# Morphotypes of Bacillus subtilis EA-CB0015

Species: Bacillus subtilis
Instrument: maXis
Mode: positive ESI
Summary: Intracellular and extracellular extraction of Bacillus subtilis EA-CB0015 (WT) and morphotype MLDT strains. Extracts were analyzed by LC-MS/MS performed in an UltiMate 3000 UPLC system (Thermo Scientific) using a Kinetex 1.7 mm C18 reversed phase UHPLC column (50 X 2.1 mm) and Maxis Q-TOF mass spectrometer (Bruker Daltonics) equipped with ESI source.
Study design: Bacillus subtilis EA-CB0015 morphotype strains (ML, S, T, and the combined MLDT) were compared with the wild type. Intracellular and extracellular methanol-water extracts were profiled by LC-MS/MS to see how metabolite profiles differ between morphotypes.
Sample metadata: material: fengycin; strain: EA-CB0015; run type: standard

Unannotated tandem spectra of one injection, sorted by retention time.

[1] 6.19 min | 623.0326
strong (>30%): 477.9869 540.0064 558.0180 623.0310
medium (5-30%): 269.9377 289.9429 331.9528 351.9590 353.9527 393.9696 413.9747 415.9727 455.9897 457.9826 475.9939 541.0057
weak (<5%): 125.9934 287.9466 290.9258 291.9410 329.9582 395.9662

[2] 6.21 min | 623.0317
strong (>30%): 477.9903 540.0054 558.0182 623.0320
medium (5-30%): 287.9467 289.9419 331.9519 351.9603 353.9563 393.9701 413.9785 415.9706 455.9869 457.9803 475.9929 541.0122
weak (<5%): 248.9830 311.9478 395.9662 559.0205

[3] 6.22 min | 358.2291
strong (>30%): 320.2548 356.3509
medium (5-30%): 102.0943 321.2552 338.3409 339.3476
weak (<5%): 106.0863 286.1785 312.3176

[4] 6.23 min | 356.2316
strong (>30%): 320.2552
medium (5-30%): 321.2600
weak (<5%): 194.1160

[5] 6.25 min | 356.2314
strong (>30%): 320.2555
medium (5-30%): 106.0892 321.2592
weak (<5%): 135.1173 194.1199 322.2602

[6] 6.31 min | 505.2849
strong (>30%): 391.2906
medium (5-30%): 392.2946 505.2890
weak (<5%): 320.2542 332.2533 393.2967

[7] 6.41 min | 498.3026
strong (>30%): 102.0558 120.0665
medium (5-30%): 121.0683 247.2380 265.2498 366.2987
weak (<5%): 109.1020 149.1353 266.2551 338.3029 384.3085

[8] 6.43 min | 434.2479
strong (>30%): 320.2544
medium (5-30%): 321.2569 434.2488

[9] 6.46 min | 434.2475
strong (>30%): 320.2546
medium (5-30%): 321.2575 434.2481

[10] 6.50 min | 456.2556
strong (>30%): 106.0517 373.2786
medium (5-30%): 108.0524 121.0999 135.1165 140.1064 141.1319 163.1363 170.1224 184.1375 184.1774 219.1850 228.2335 256.2535 324.2597 373.1667 374.2766 375.2936 391.2842 419.2845 419.3243 420.3039

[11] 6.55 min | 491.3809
strong (>30%): 491.3813
medium (5-30%): 378.2606
weak (<5%): 109.1004 111.0813 142.0461 149.1350 155.1123 165.0993 177.1711 189.0411 210.1109 210.1865 223.1297 227.2137 249.1443 283.2411 299.2495 320.2548 378.2182 379.2612 489.3138 489.3504

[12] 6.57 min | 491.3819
strong (>30%): 378.2614 491.3799
medium (5-30%): 142.0489 194.1098 210.1820 360.2437 379.2606
weak (<5%): 191.1039 208.1089 378.1999 458.3185 489.3507

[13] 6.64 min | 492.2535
strong (>30%): 378.2607
medium (5-30%): 142.0471 345.2508 360.2491 379.2644
weak (<5%): 124.0367 154.1210 235.1634 380.2674

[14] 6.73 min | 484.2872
strong (>30%): 102.0562 120.0666 242.2464
medium (5-30%): 121.0712 121.1041 243.2491 251.2375 306.2751 352.2848
weak (<5%): 135.1164 140.1083 353.2906

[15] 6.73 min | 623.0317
strong (>30%): 477.9881 540.0051 558.0167 623.0320
medium (5-30%): 287.9464 289.9449 290.9258 331.9539 351.9606 353.9536 393.9695 395.9672 413.9757 415.9683 455.9874 457.9808 475.9951 478.9952 541.0109
weak (<5%): 125.9916 269.9348 559.0164

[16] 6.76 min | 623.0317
strong (>30%): 477.9887 540.0062 623.0317
medium (5-30%): 287.9438 289.9418 331.9518 351.9566 393.9694 413.9754 415.9716 455.9876 457.9822 475.9951 541.0093 558.0168
weak (<5%): 290.9282 333.9476 349.9630 353.9563 395.9663 411.9793 559.0203

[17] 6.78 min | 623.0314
strong (>30%): 477.9887 540.0066 558.0142 623.0333
medium (5-30%): 269.9345 287.9448 289.9409 290.9263 329.9587 331.9518 351.9578 353.9537 373.9664 393.9689 413.9738 415.9703 455.9886 457.9796 475.9938 478.9933 541.0062
weak (<5%): 125.9941

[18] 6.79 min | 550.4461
strong (>30%): 256.2627 550.4459
medium (5-30%): 257.2662 265.1426 321.2056 322.2083
weak (<5%): 175.1120 221.1173 274.2722 532.4363

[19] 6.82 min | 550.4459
strong (>30%): 256.2621 550.4435
medium (5-30%): 257.2662 321.2052 322.2077
weak (<5%): 175.1117 209.0815 221.1226 265.1452 532.4290

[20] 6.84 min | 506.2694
strong (>30%): 392.2762
medium (5-30%): 128.0331 249.1563 374.2649 393.2818 504.4231
weak (<5%): 394.2766 445.3854

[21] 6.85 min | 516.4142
strong (>30%): 235.1406 457.3725 516.4140
medium (5-30%): 236.1451 458.3789
weak (<5%): 459.3767

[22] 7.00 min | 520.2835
strong (>30%): 406.2909
medium (5-30%): 142.0465 373.2762 388.2788 405.3070 407.2969 518.4180
weak (<5%): 110.0994 153.0151 211.1832 215.1386 263.1772 408.2953 473.3364 473.3754

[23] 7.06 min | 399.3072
strong (>30%): 311.2920 399.3078
medium (5-30%): 312.2982
weak (<5%): 162.0810 256.2593 311.2287

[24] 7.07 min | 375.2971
strong (>30%): 375.2973
weak (<5%): 95.0759 96.0882 142.0590 298.1741

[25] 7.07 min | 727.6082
strong (>30%): 374.3009 375.2973
medium (5-30%): 376.3004

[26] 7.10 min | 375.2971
strong (>30%): 375.2995
medium (5-30%): 117.0767 147.1234 149.0280 164.9366 180.1800 231.2430 297.3087 301.2050 338.2334
weak (<5%): 275.0621 357.2830

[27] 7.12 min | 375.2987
strong (>30%): 375.2967
medium (5-30%): 102.0544 248.0363 255.2330 302.2480
weak (<5%): 95.0860 265.2104 298.0696 301.2437 339.1550

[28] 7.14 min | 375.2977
strong (>30%): 375.2988
weak (<5%): 109.0645 123.0815 150.1348 164.0769 173.1066 185.0939 192.1245 207.1751 240.1666 283.2624 302.2446 315.8073 320.2611 327.2296

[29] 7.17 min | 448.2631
strong (>30%): 334.2691
medium (5-30%): 168.1327 185.1313 280.2686 312.3028 320.2660 335.2748 336.2787
weak (<5%): 107.0884 109.1060 121.1070 154.1213 161.1300 164.1448 166.1253 168.1093 175.1409 208.1471 313.2786 345.1814 387.1765 446.3744

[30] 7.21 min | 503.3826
strong (>30%): 503.3826
medium (5-30%): 95.0880 107.0813 109.1047 128.1458 165.1699 184.1685 185.1336 190.1699 199.1406 203.0649 208.2057 210.1145 222.1072 256.2498 277.2156 316.2301 360.2589 389.3111 390.3076 500.3655 501.3636
